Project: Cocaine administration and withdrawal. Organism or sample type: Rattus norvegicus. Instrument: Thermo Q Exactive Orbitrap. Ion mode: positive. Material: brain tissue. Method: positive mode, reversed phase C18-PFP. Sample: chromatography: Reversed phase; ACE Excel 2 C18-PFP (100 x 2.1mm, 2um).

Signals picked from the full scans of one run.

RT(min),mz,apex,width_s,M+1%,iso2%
3.57,808.8,3.0e4,3,-,-
3.58,969.9,4.8e4,3,-,-
3.58,842.5,4.7e4,3,-,-
3.58,848.1,3.4e4,4,61,-
3.58,287.2,3.0e4,3,-,-
3.58,847.7,6.9e4,2,30,-
3.58,208.1,4.9e4,3,-,-
3.58,668.9,4.2e4,2,-,-
3.58,970.5,4.1e4,3,75,-
3.58,206.9,3.9e4,10,-,-
3.59,343.2,8.5e4,2,-,-
3.59,344.2,5.3e4,2,-,-
3.59,346.2,4.6e4,2,-,-
3.59,853.9,4.5e4,4,-,-
3.59,837.8,3.1e4,3,63,-
3.59,496.4,3.1e4,3,-,-
3.60,204.2,1.2e5,2,-,-
3.60,306.2,5.5e4,2,29,-
3.60,224.1,4.9e4,8,-,-
3.60,688.2,3.6e4,5,49,-
3.60,696.8,3.4e4,3,-,-
3.60,347.3,3.1e4,2,-,-
3.60,607.5,3.1e4,4,-,-
3.60,290.2,3.0e4,2,-,-
3.61,260.2,3.7e4,2,-,-
3.61,829.3,3.3e4,5,48,-
3.61,853.0,1.1e5,2,-,-
3.61,370.9,1.1e5,2,28,14
3.61,740.4,7.5e4,2,59,-
3.61,828.8,7.0e4,2,26,22
3.61,362.3,6.3e4,2,-,-
3.61,381.9,5.5e4,2,-,-
3.61,868.6,3.5e4,4,-,-
3.61,779.1,3.2e4,2,-,-
3.62,745.6,6.7e4,3,36,-
3.62,688.6,5.5e4,4,-,-
3.62,921.5,5.5e4,4,81,-
3.62,973.2,5.4e4,3,38,29
3.62,989.9,4.8e4,3,-,-
3.62,870.1,4.3e4,3,-,-
3.62,852.3,3.5e4,3,-,-
3.62,627.4,3.5e4,2,52,25
3.63,438.3,5.7e4,2,40,-
3.63,828.5,4.1e4,3,45,-
3.63,304.1,3.9e4,2,-,-
3.63,823.9,3.6e4,5,57,-
3.63,972.4,3.2e4,3,-,-
3.63,421.3,3.0e4,3,-,-
3.63,145.1,1.3e5,13,-,-
3.63,891.6,5.4e4,3,-,-
3.63,377.2,5.4e4,2,31,-
3.64,892.0,5.5e4,4,-,-
3.64,162.0,5.4e4,3,-,-
3.64,952.4,3.7e4,6,-,-
3.64,896.9,3.5e4,8,-,-
3.64,855.8,3.3e4,3,83,-
3.65,518.4,3.6e4,3,-,-
3.65,938.3,4.3e4,2,-,-
3.65,394.3,3.3e4,3,-,-
3.66,273.2,5.2e4,4,29,-
3.66,767.8,4.9e4,3,-,-
3.66,235.2,3.9e4,2,-,-
3.66,897.5,3.1e4,5,-,-
3.67,352.3,7.1e4,2,34,-
3.67,834.9,4.6e4,2,-,-
3.67,384.3,4.1e4,3,-,-
3.68,392.8,1.1e5,2,-,-
3.68,402.0,9.2e4,3,-,-
3.68,403.8,7.8e4,2,-,-
3.68,384.4,6.4e4,2,-,-
3.68,784.4,4.8e4,2,44,-
3.68,460.4,4.7e4,2,32,-
3.68,345.2,4.7e4,2,-,-
3.68,797.4,4.2e4,3,-,-
3.68,540.4,4.1e4,3,-,-
3.68,895.4,4.1e4,3,-,-
3.68,346.2,3.7e4,2,-,-
3.68,941.5,3.6e4,3,-,-
3.69,721.7,5.2e4,2,-,-
3.69,704.1,3.9e4,3,-,-
3.69,910.0,3.6e4,4,-,-
3.69,995.4,3.0e4,5,-,-
3.70,820.0,7.3e4,3,-,-
3.70,220.1,5.0e4,3,-,-
3.70,682.3,3.0e4,4,-,-
3.70,909.4,4.6e4,3,-,-
3.70,208.7,3.3e4,5,-,-
3.71,205.0,6.7e4,7,-,-
3.72,866.4,6.0e4,2,-,-
3.72,313.0,5.8e4,2,-,-
3.72,921.6,4.2e4,3,-,-
3.72,314.1,3.3e4,7,-,-
3.72,805.8,3.3e4,5,-,-
3.72,272.0,3.2e4,4,-,-
3.72,873.1,3.1e4,4,-,-
3.73,298.1,1.5e5,2,-,-
3.73,429.9,1.3e5,2,-,-
3.73,414.6,8.7e4,2,-,-
3.73,407.0,8.6e4,2,-,-
3.73,401.2,7.6e4,2,-,-
3.73,431.0,6.8e4,2,-,-
3.73,400.1,6.4e4,2,-,-
3.73,828.5,6.4e4,2,51,17
3.73,321.1,5.7e4,3,-,-
3.73,363.3,5.6e4,2,-,-
3.73,409.1,5.4e4,2,-,-
3.73,557.8,5.0e4,1,37,-
3.73,416.9,4.9e4,2,-,-
3.73,402.1,4.7e4,2,21,-
3.73,432.0,4.7e4,2,-,-
3.73,408.1,4.5e4,2,-,-
3.73,395.4,4.4e4,3,-,-
3.73,860.4,4.1e4,1,-,-
3.73,399.0,4.1e4,2,-,-
3.73,373.1,4.1e4,2,-,-
3.73,387.2,3.9e4,2,-,-
3.73,392.1,3.8e4,2,-,-
3.73,190.1,3.7e4,3,-,-
3.73,556.8,3.4e4,1,-,-
3.73,562.1,3.3e4,3,-,-
3.73,426.2,3.1e4,3,-,-
3.74,359.2,7.5e4,3,-,-
3.74,415.4,6.7e4,2,-,-
3.74,416.2,6.4e4,2,-,-
3.74,833.7,4.6e4,2,-,-
3.74,918.7,4.5e4,4,-,-
3.74,555.8,4.4e4,2,-,-
3.74,466.2,3.4e4,2,-,-
3.74,318.9,3.1e4,2,-,-
3.74,410.1,3.0e4,2,-,-
3.74,954.5,1.2e5,2,-,-
3.74,312.7,8.4e4,3,-,-
3.74,345.2,6.9e4,2,-,-
3.74,360.3,5.8e4,3,-,-
3.74,346.3,5.0e4,2,-,-
3.74,924.7,4.8e4,3,-,-
3.74,937.0,3.9e4,2,-,-
3.74,693.0,3.3e4,2,-,-
3.74,921.9,3.3e4,5,-,-
3.74,297.2,3.2e4,3,-,-
3.74,703.3,3.1e4,2,-,-
3.74,465.3,3.1e4,2,-,-
3.74,693.7,3.0e4,4,-,-
3.75,378.1,1.3e5,2,-,-
3.75,377.1,1.1e5,2,-,-
3.75,361.2,8.4e4,3,-,-
3.75,379.1,6.7e4,2,29,-
3.75,376.1,6.3e4,3,-,-
3.75,701.0,6.1e4,2,54,-
3.75,276.2,5.0e4,2,31,-
3.75,703.6,4.1e4,3,-,-
3.75,362.2,4.0e4,3,-,-
3.75,725.6,3.7e4,4,-,-
3.75,121.2,3.2e4,9,-,-
3.75,867.6,3.1e4,3,-,-
3.76,933.9,5.7e4,4,-,-
3.76,881.1,4.6e4,4,-,-
3.76,185.2,9.8e4,5,-,-
3.76,934.3,7.6e4,4,-,-
3.76,874.3,6.4e4,2,39,-
3.76,660.8,4.6e4,2,-,-
3.76,250.1,4.2e4,2,-,-
3.76,859.2,3.7e4,1,-,-
3.76,915.6,3.1e4,3,-,-
3.77,179.4,6.8e4,5,-,-
3.77,375.2,4.2e4,4,-,-
3.77,584.3,3.7e4,3,-,-
3.77,585.1,3.6e4,3,-,-
3.77,910.6,3.6e4,5,-,-
3.78,881.8,7.3e4,2,65,-
3.78,504.4,4.8e4,2,-,-
3.78,438.3,4.3e4,2,-,-
3.78,436.9,1.0e5,2,-,-
3.78,446.0,9.8e4,4,-,-
3.78,934.8,9.2e4,3,43,-
3.78,428.3,6.5e4,1,-,-
3.78,447.9,5.9e4,3,-,-
3.78,872.4,5.1e4,4,-,-
3.78,823.8,3.3e4,2,47,-
3.78,948.0,3.1e4,6,-,-
3.79,892.9,1.2e5,2,82,-
3.79,914.6,6.2e4,2,-,-
3.79,856.6,5.2e4,2,-,-
3.79,975.0,4.0e4,2,-,-
3.79,652.6,3.7e4,2,-,-
3.79,956.9,3.4e4,4,-,-
3.79,851.9,3.4e4,4,-,-
3.79,958.9,3.0e4,2,-,-
3.80,893.3,1.5e5,3,67,-
3.80,896.7,1.4e5,3,-,-
3.80,895.0,1.0e5,2,42,-
3.80,848.2,9.8e4,3,-,-
3.80,904.1,9.0e4,4,42,-
3.80,313.1,7.1e4,2,-,-
3.80,892.1,6.9e4,3,-,-
3.80,194.1,6.3e4,4,-,-
3.80,912.3,5.8e4,4,-,-
3.80,909.3,5.3e4,2,-,-
3.80,885.0,4.9e4,4,59,-
3.80,977.1,4.2e4,3,-,-
